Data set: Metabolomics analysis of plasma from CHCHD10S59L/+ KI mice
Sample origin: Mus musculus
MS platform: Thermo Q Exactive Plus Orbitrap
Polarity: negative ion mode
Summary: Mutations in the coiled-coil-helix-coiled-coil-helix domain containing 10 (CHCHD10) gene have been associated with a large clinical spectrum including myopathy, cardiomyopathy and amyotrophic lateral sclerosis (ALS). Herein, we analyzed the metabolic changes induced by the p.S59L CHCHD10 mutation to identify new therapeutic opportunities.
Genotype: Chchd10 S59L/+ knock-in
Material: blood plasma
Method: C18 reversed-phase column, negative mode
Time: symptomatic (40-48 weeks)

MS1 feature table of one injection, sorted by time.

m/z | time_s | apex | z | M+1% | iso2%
554.720 | 1 | 6.6e5 | - | - | -
306.869 | 1 | 5.1e5 | - | - | -
424.784 | 1 | 4.6e5 | - | - | -
280.869 | 1 | 2.7e5 | - | - | -
310.865 | 1 | 2.4e5 | - | - | -
176.857 | 1 | 2.0e5 | - | - | -
482.790 | 1 | 1.0e6 | - | - | -
334.864 | 1 | 9.6e5 | - | - | -
408.789 | 1 | 8.3e5 | - | - | -
335.862 | 1 | 7.7e5 | - | - | -
321.873 | 1 | 5.4e5 | - | - | -
262.859 | 1 | 5.0e5 | - | - | -
349.868 | 1 | 4.8e5 | - | - | -
498.785 | 1 | 4.0e5 | 1 | 17 | -
328.827 | 1 | 3.7e5 | - | - | -
386.842 | 1 | 2.9e5 | - | - | -
484.790 | 1 | 2.7e5 | - | - | -
421.798 | 1 | 2.0e5 | - | - | -
252.830 | 1 | 1.9e5 | - | - | -
481.793 | 1 | 1.8e5 | - | - | -
162.838 | 8 | 5.3e5 | - | - | -
160.841 | 8 | 5.8e5 | - | - | -
164.835 | 9 | 1.7e5 | - | - | -
96.968 | 12 | 3.5e5 | - | - | -
170.833 | 15 | 4.1e5 | - | - | -
172.829 | 15 | 2.1e5 | - | - | -
168.835 | 16 | 2.9e5 | - | - | -
290.854 | 18 | 2.9e5 | - | - | -
173.925 | 19 | 5.7e5 | - | - | -
160.892 | 20 | 3.1e5 | - | - | -
257.857 | 20 | 2.9e5 | - | - | -
100.925 | 20 | 2.1e5 | - | - | -
207.836 | 20 | 1.8e5 | - | - | -
136.891 | 21 | 3.7e5 | - | - | -
134.894 | 23 | 1.2e6 | - | - | -
162.893 | 23 | 4.6e5 | - | - | -
117.918 | 23 | 4.1e5 | - | - | -
158.892 | 24 | 2.0e5 | - | - | -
199.851 | 25 | 1.8e5 | - | - | -
90.932 | 25 | 8.0e5 | - | - | -
164.895 | 25 | 1.9e5 | - | - | -
306.860 | 26 | 1.9e5 | - | - | -
224.861 | 26 | 2.0e5 | - | - | -
259.856 | 28 | 4.4e5 | - | - | -
118.932 | 28 | 4.1e5 | - | - | -
159.893 | 28 | 3.3e5 | - | - | -
192.928 | 28 | 4.9e5 | - | - | -
239.903 | 28 | 8.0e5 | - | - | -
236.930 | 29 | 4.4e5 | - | - | -
262.851 | 30 | 5.1e5 | - | - | -
161.893 | 30 | 1.9e5 | - | - | -
205.839 | 30 | 2.1e5 | - | - | -
117.924 | 30 | 1.7e5 | - | - | -
420.842 | 30 | 1.7e5 | - | - | -
205.935 | 30 | 5.0e5 | - | - | -
381.787 | 30 | 2.4e5 | - | - | -
257.914 | 30 | 2.3e5 | - | - | -
315.864 | 30 | 1.9e5 | - | - | -
285.909 | 31 | 3.0e5 | - | - | -
194.924 | 31 | 2.0e5 | - | - | -
241.883 | 31 | 2.1e5 | - | - | -
156.894 | 32 | 3.2e5 | - | - | -
163.941 | 32 | 6.0e5 | - | - | -
233.856 | 32 | 3.8e5 | - | - | -
205.861 | 32 | 2.4e5 | - | - | -
413.792 | 32 | 1.8e5 | - | - | -
203.845 | 32 | 1.8e5 | - | - | -
348.860 | 33 | 2.9e5 | - | - | -
469.782 | 33 | 2.2e5 | - | - | -
237.930 | 33 | 2.0e5 | - | - | -
191.846 | 33 | 2.0e5 | - | - | -
189.850 | 33 | 4.4e5 | - | - | -
353.856 | 33 | 3.2e5 | - | - | -
200.858 | 33 | 2.2e5 | - | - | -
208.935 | 33 | 2.6e5 | - | - | -
92.928 | 34 | 3.3e5 | - | - | -
145.923 | 34 | 3.2e5 | 1 | 10 | -
179.936 | 34 | 6.2e5 | - | - | -
216.853 | 34 | 4.4e5 | - | - | -
146.923 | 34 | 2.7e5 | - | - | -
100.925 | 34 | 2.7e5 | - | - | -
311.834 | 35 | 2.4e5 | - | - | -
378.779 | 35 | 1.0e6 | - | - | -
342.825 | 35 | 2.9e5 | - | - | -
217.861 | 36 | 3.7e5 | - | - | -
376.784 | 36 | 2.4e5 | 1 | 13 | -
251.822 | 36 | 2.4e5 | - | - | -
324.859 | 36 | 5.6e5 | 1 | 11 | -
356.831 | 36 | 2.8e5 | - | - | -
441.787 | 36 | 1.9e5 | - | - | -
278.854 | 36 | 7.0e5 | - | - | -
87.924 | 36 | 2.4e5 | - | - | -
233.947 | 36 | 2.4e5 | - | - | -
309.857 | 37 | 1.1e6 | - | - | -
233.931 | 37 | 6.8e5 | - | - | -
350.859 | 37 | 4.7e5 | - | - | -
311.852 | 37 | 4.0e5 | - | - | -
500.785 | 37 | 3.3e5 | - | - | -
287.776 | 37 | 3.3e5 | - | - | -
218.854 | 37 | 2.8e5 | - | - | -
329.839 | 37 | 1.8e5 | - | - | -
466.835 | 38 | 2.7e5 | - | - | -
391.810 | 38 | 4.0e5 | 1 | 17 | -
347.837 | 38 | 2.9e5 | 1 | 27 | -
363.815 | 38 | 2.4e5 | - | - | -
508.737 | 38 | 1.9e5 | - | - | -
230.909 | 38 | 1.0e6 | 1 | 21 | 19
164.927 | 38 | 9.5e5 | - | - | -
482.812 | 38 | 5.3e5 | 1 | 14 | -
166.924 | 38 | 3.2e5 | - | - | -
247.886 | 38 | 3.0e5 | - | - | -
184.903 | 38 | 2.9e5 | - | - | -
324.883 | 38 | 2.9e5 | - | - | -
363.890 | 38 | 2.0e5 | - | - | -
322.887 | 39 | 7.0e5 | - | - | -
460.798 | 39 | 3.8e5 | - | - | -
218.982 | 39 | 3.3e5 | - | - | -
102.987 | 39 | 2.9e5 | - | - | -
612.770 | 39 | 2.3e5 | - | - | -
535.823 | 39 | 9.7e5 | 1 | 27 | 21
330.840 | 39 | 8.8e5 | 1 | 17 | -
314.862 | 39 | 6.5e5 | - | - | -
386.940 | 39 | 5.5e5 | - | - | -
665.781 | 39 | 4.8e5 | 1 | 23 | 29
519.845 | 39 | 4.7e5 | 1 | 31 | 34
200.880 | 39 | 4.4e5 | - | - | -
294.886 | 39 | 4.2e5 | - | - | -
516.898 | 39 | 4.0e5 | 1 | 38 | 54
422.888 | 39 | 3.6e5 | - | - | -
280.905 | 39 | 3.0e5 | - | - | -
428.843 | 39 | 2.9e5 | - | - | -
408.866 | 39 | 2.8e5 | - | - | -
649.803 | 39 | 2.7e5 | - | - | -
694.789 | 39 | 2.7e5 | - | - | -
574.778 | 39 | 2.6e5 | - | - | -
387.941 | 39 | 2.5e5 | - | - | -
376.845 | 39 | 2.3e5 | - | - | -
552.846 | 39 | 1.9e5 | - | - | -
504.881 | 39 | 1.9e5 | - | - | -
634.840 | 39 | 1.9e5 | - | - | -
344.890 | 39 | 1.8e5 | - | - | -
431.790 | 39 | 1.8e5 | - | - | -
564.831 | 39 | 1.0e6 | 1 | 9 | 21
114.987 | 39 | 8.6e5 | 1 | 14 | 13
178.948 | 39 | 7.9e5 | - | - | -
308.907 | 39 | 7.8e5 | - | - | -
551.800 | 39 | 7.0e5 | - | - | -
278.908 | 39 | 6.8e5 | - | - | -
360.867 | 39 | 5.8e5 | 1 | 27 | 18
444.820 | 39 | 5.0e5 | 1 | 29 | 18
678.811 | 39 | 4.6e5 | 1 | 27 | 23
389.887 | 39 | 4.6e5 | 1 | 36 | -
244.964 | 39 | 4.6e5 | 1 | 24 | 32
438.864 | 39 | 4.4e5 | - | - | -
262.931 | 39 | 4.3e5 | 1 | 29 | 69
452.845 | 39 | 3.8e5 | - | - | -
681.758 | 39 | 3.8e5 | - | - | -
148.949 | 39 | 3.7e5 | 1 | 16 | 26
662.834 | 39 | 3.1e5 | - | - | -
320.887 | 39 | 3.0e5 | - | - | -
130.965 | 39 | 2.9e5 | - | - | -
388.937 | 39 | 2.2e5 | 1 | 42 | -
392.888 | 39 | 2.2e5 | - | - | -
568.822 | 39 | 2.1e5 | - | - | -
276.954 | 39 | 2.1e5 | - | - | -
289.889 | 39 | 1.8e5 | - | - | -
225.897 | 39 | 1.1e6 | - | - | -
616.841 | 39 | 6.8e5 | - | - | -
118.965 | 39 | 6.5e5 | - | - | -
197.902 | 39 | 5.8e5 | - | - | -
215.868 | 39 | 5.8e5 | - | - | -
292.930 | 39 | 4.6e5 | - | - | -
217.865 | 39 | 4.2e5 | - | - | -
227.894 | 39 | 4.1e5 | - | - | -
600.863 | 39 | 3.6e5 | - | - | -
113.925 | 40 | 1.1e6 | - | - | -
470.905 | 40 | 9.3e5 | 1 | 25 | -
359.872 | 40 | 7.2e5 | - | - | -
173.926 | 40 | 6.4e5 | - | - | -
340.947 | 40 | 6.3e5 | 1 | 32 | -
343.894 | 40 | 6.3e5 | - | - | -
473.852 | 40 | 5.4e5 | - | - | -
268.869 | 40 | 5.3e5 | - | - | -
489.830 | 40 | 4.8e5 | - | - | -
632.818 | 40 | 4.7e5 | - | - | -
603.810 | 40 | 4.3e5 | - | - | -
557.817 | 40 | 3.5e5 | - | - | -
619.788 | 40 | 3.4e5 | - | - | -
382.849 | 40 | 3.1e5 | - | - | -
398.827 | 40 | 2.2e5 | - | - | -
390.875 | 40 | 1.9e5 | - | - | -
587.833 | 40 | 1.8e5 | - | - | -
570.847 | 40 | 9.5e5 | - | - | -
408.934 | 40 | 9.2e5 | 1 | 27 | 28
622.858 | 40 | 7.3e5 | - | - | -
638.835 | 40 | 6.7e5 | - | - | -
427.859 | 40 | 5.3e5 | - | - | -
706.822 | 40 | 4.6e5 | - | - | -
133.923 | 40 | 4.2e5 | - | - | -
541.839 | 40 | 3.5e5 | - | - | -
654.808 | 40 | 2.0e5 | - | - | -
560.887 | 40 | 1.0e6 | 1 | 26 | -
628.874 | 40 | 7.2e5 | 1 | 18 | 23
592.838 | 40 | 6.2e5 | - | - | -
524.851 | 40 | 5.0e5 | - | - | -
690.843 | 40 | 4.5e5 | - | - | -
411.881 | 40 | 4.4e5 | - | - | -
696.862 | 40 | 4.3e5 | 1 | 33 | -
184.915 | 40 | 4.1e5 | - | - | -
476.922 | 40 | 4.0e5 | 1 | 29 | -
495.846 | 40 | 3.6e5 | - | - | -
336.856 | 40 | 3.4e5 | - | - | -
456.864 | 40 | 2.8e5 | - | - | -
420.842 | 40 | 2.7e5 | - | - | -
404.843 | 40 | 2.4e5 | - | - | -
297.901 | 40 | 2.3e5 | - | - | -
631.821 | 40 | 2.2e5 | - | - | -
563.834 | 40 | 2.2e5 | - | - | -
246.936 | 40 | 2.1e5 | - | - | -
371.901 | 41 | 9.2e5 | - | - | -
644.851 | 41 | 9.1e5 | 1 | 20 | -
712.838 | 41 | 6.6e5 | 1 | 18 | -
660.826 | 41 | 5.4e5 | 1 | 12 | -
780.825 | 41 | 4.1e5 | 1 | 33 | -
796.799 | 41 | 3.5e5 | - | - | -
764.849 | 41 | 3.2e5 | - | - | -
501.863 | 41 | 2.1e5 | - | - | -
500.916 | 41 | 1.9e5 | - | - | -
744.786 | 41 | 1.9e5 | - | - | -
498.917 | 41 | 1.1e6 | - | - | -
439.889 | 41 | 5.1e5 | - | - | -
728.814 | 41 | 4.9e5 | - | - | -
433.875 | 41 | 3.4e5 | - | - | -
328.904 | 41 | 3.3e5 | - | - | -
507.876 | 41 | 3.0e5 | - | - | -
102.956 | 41 | 2.5e5 | - | - | -
760.836 | 41 | 2.2e5 | - | - | -
848.811 | 41 | 2.2e5 | - | - | -
342.873 | 41 | 2.1e5 | - | - | -
398.887 | 41 | 2.0e5 | - | - | -
734.830 | 41 | 1.2e6 | 1 | 17 | -
718.856 | 41 | 1.1e6 | 1 | 15 | 11
802.818 | 41 | 9.4e5 | 1 | 22 | 17
566.904 | 41 | 8.3e5 | 1 | 27 | 16
326.905 | 41 | 7.0e5 | - | - | -
786.843 | 41 | 7.0e5 | - | - | -
634.892 | 41 | 5.1e5 | 1 | 23 | -
854.830 | 41 | 2.8e5 | - | - | -
258.918 | 41 | 2.8e5 | - | - | -
455.863 | 41 | 2.5e5 | - | - | -
794.831 | 41 | 2.4e5 | - | - | -
726.843 | 41 | 1.9e5 | - | - | -
382.912 | 41 | 1.9e5 | - | - | -
742.817 | 41 | 1.9e5 | - | - | -
695.857 | 41 | 2.1e5 | - | - | -
847.806 | 42 | 3.1e5 | - | - | -
702.879 | 42 | 2.6e5 | 1 | 25 | -
499.919 | 42 | 2.4e5 | - | - | -
772.333 | 42 | 1.8e5 | 2 | 79 | -
831.833 | 42 | 1.7e5 | 1 | 75 | -
682.817 | 42 | 9.4e5 | - | - | -
750.804 | 42 | 8.5e5 | - | - | -
813.813 | 42 | 3.5e5 | 1 | 51 | -
703.845 | 42 | 2.6e5 | - | - | -
652.865 | 42 | 2.3e5 | - | - | -
387.875 | 42 | 2.0e5 | - | - | -
698.866 | 42 | 1.9e5 | - | - | -
736.830 | 42 | 1.9e5 | - | - | -
771.833 | 42 | 4.9e5 | - | - | -
779.820 | 42 | 4.9e5 | - | - | -
668.841 | 42 | 2.4e5 | - | - | -
729.851 | 42 | 2.1e5 | 1 | 56 | -
548.841 | 42 | 1.8e5 | - | - | -
860.848 | 42 | 1.8e5 | - | - | -
818.792 | 42 | 5.9e5 | - | - | -
792.861 | 42 | 5.1e5 | - | - | -
737.839 | 42 | 3.6e5 | 1 | 32 | -
766.778 | 42 | 3.3e5 | - | - | -
829.787 | 42 | 2.7e5 | - | - | -
761.800 | 42 | 2.6e5 | - | - | -
763.845 | 42 | 2.0e5 | 2 | 49 | -
820.791 | 42 | 1.7e5 | - | - | -
724.874 | 43 | 1.0e6 | - | - | -
657.889 | 43 | 2.8e5 | 1 | 37 | -
780.321 | 43 | 1.8e5 | - | - | -
803.780 | 43 | 1.8e5 | - | - | -
669.851 | 43 | 1.8e5 | - | - | -
478.854 | 43 | 5.3e5 | - | - | -
821.800 | 43 | 4.9e5 | - | - | -
795.794 | 43 | 3.8e5 | - | - | -
630.803 | 43 | 3.2e5 | - | - | -
834.765 | 43 | 3.1e5 | - | - | -
698.791 | 43 | 3.1e5 | - | - | -
727.808 | 43 | 2.3e5 | - | - | -
752.803 | 43 | 2.0e5 | - | - | -
632.802 | 43 | 1.8e5 | - | - | -
614.829 | 43 | 9.3e5 | 1 | 15 | -
546.842 | 43 | 8.8e5 | - | - | -
753.812 | 43 | 4.0e5 | 1 | 40 | -
745.826 | 43 | 4.0e5 | 1 | 40 | -
787.806 | 43 | 3.6e5 | 1 | 47 | -
805.826 | 43 | 3.4e5 | - | - | -
711.833 | 43 | 3.2e5 | - | - | -
732.861 | 43 | 3.0e5 | - | - | -
638.866 | 43 | 2.5e5 | - | - | -
684.816 | 43 | 2.3e5 | - | - | -
113.016 | 43 | 2.5e5 | - | - | -
379.917 | 43 | 2.4e5 | - | - | -
562.814 | 43 | 2.3e5 | - | - | -
719.820 | 43 | 2.3e5 | - | - | -
839.820 | 43 | 2.2e5 | 1 | 54 | -
410.867 | 44 | 4.1e5 | - | - | -
855.793 | 44 | 3.4e5 | 1 | 49 | -
213.085 | 44 | 3.2e5 | - | - | -
842.828 | 44 | 3.0e5 | - | - | -
646.854 | 44 | 2.9e5 | 1 | 63 | -
863.782 | 44 | 2.7e5 | - | - | -
851.814 | 44 | 2.8e5 | - | - | -
822.800 | 44 | 2.1e5 | - | - | -
674.861 | 44 | 5.4e5 | - | - | -
616.828 | 44 | 2.1e5 | - | - | -
766.854 | 44 | 1.9e5 | - | - | -
521.914 | 45 | 7.6e5 | 1 | 48 | -
783.829 | 45 | 3.4e5 | - | - | -
800.848 | 45 | 1.9e5 | - | - | -
775.343 | 45 | 1.8e5 | - | - | -
606.872 | 45 | 1.1e6 | - | - | -
714.841 | 45 | 9.1e5 | 1 | 39 | -
825.812 | 45 | 6.5e5 | - | - | -
589.902 | 45 | 6.4e5 | 1 | 45 | -
859.803 | 45 | 4.6e5 | - | - | -
749.835 | 45 | 3.6e5 | - | - | -
867.292 | 45 | 3.4e5 | - | - | -
817.325 | 45 | 2.4e5 | - | - | -
707.356 | 45 | 2.2e5 | 2 | 69 | -
866.790 | 45 | 9.5e5 | - | - | -
816.822 | 45 | 8.4e5 | 1 | 34 | -
706.853 | 45 | 6.4e5 | 1 | 24 | -
791.816 | 45 | 5.8e5 | 1 | 26 | -
757.323 | 45 | 4.7e5 | 1 | 38 | -
739.802 | 45 | 4.4e5 | - | - | -
773.297 | 45 | 3.0e5 | - | - | -
723.329 | 45 | 2.8e5 | - | - | -
792.316 | 45 | 2.5e5 | 2 | 59 | -
739.304 | 45 | 2.4e5 | - | - | -
697.324 | 45 | 2.2e5 | - | - | -
755.775 | 45 | 2.2e5 | - | - | -
539.888 | 45 | 1.8e5 | - | - | -
265.938 | 45 | 9.8e5 | 1 | 27 | -
858.756 | 45 | 6.1e5 | - | - | -
774.840 | 45 | 5.9e5 | 1 | 27 | -
721.785 | 45 | 3.8e5 | - | - | -
731.317 | 45 | 3.4e5 | - | - | -
833.298 | 45 | 3.1e5 | 2 | 158 | -
366.868 | 45 | 3.1e5 | - | - | -
715.343 | 45 | 2.5e5 | - | - | -
681.349 | 45 | 1.8e5 | - | - | -
748.835 | 46 | 1.2e6 | - | - | -
722.828 | 46 | 1.2e6 | 1 | 50 | -
832.797 | 46 | 1.2e6 | 1 | 42 | -
730.815 | 46 | 1.1e6 | 1 | 57 | 18
782.828 | 46 | 8.8e5 | - | - | -
858.803 | 46 | 7.9e5 | - | - | -
850.816 | 46 | 6.9e5 | - | - | -
815.776 | 46 | 5.5e5 | - | - | -
826.810 | 46 | 5.5e5 | - | - | -
448.832 | 46 | 4.3e5 | - | - | -
747.789 | 46 | 4.0e5 | - | - | -
765.310 | 46 | 3.7e5 | - | - | -
859.305 | 46 | 3.4e5 | - | - | -
806.743 | 46 | 3.1e5 | - | - | -
783.329 | 46 | 2.7e5 | - | - | -
849.271 | 46 | 2.6e5 | 1 | 73 | -
868.292 | 46 | 2.1e5 | - | - | -
780.783 | 46 | 6.5e5 | - | - | -
680.847 | 46 | 5.5e5 | 1 | 41 | -
825.311 | 46 | 4.1e5 | - | - | -
799.304 | 46 | 3.9e5 | 1 | 59 | -
791.318 | 46 | 3.7e5 | - | - | -
807.291 | 46 | 3.5e5 | 1 | 57 | -
749.337 | 46 | 3.1e5 | - | - | -
670.767 | 46 | 1.9e5 | - | - | -
516.819 | 46 | 1.2e6 | - | - | -
806.789 | 46 | 8.9e5 | 1 | 72 | -
722.781 | 46 | 8.7e5 | - | - | -
804.744 | 46 | 7.9e5 | - | - | -
738.802 | 46 | 7.6e5 | - | - | -
696.821 | 46 | 7.3e5 | 1 | 51 | -
668.769 | 46 | 7.2e5 | - | - | -
848.770 | 46 | 7.2e5 | 1 | 60 | -
781.783 | 46 | 5.3e5 | - | - | -
222.049 | 46 | 4.5e5 | - | - | -
746.789 | 46 | 4.4e5 | - | - | -
654.840 | 46 | 3.8e5 | - | - | -
600.781 | 46 | 3.4e5 | - | - | -
841.285 | 46 | 3.2e5 | - | - | -
820.718 | 46 | 3.0e5 | - | - | -
662.827 | 46 | 2.8e5 | - | - | -
815.278 | 46 | 2.3e5 | - | - | -
572.831 | 46 | 1.8e5 | - | - | -
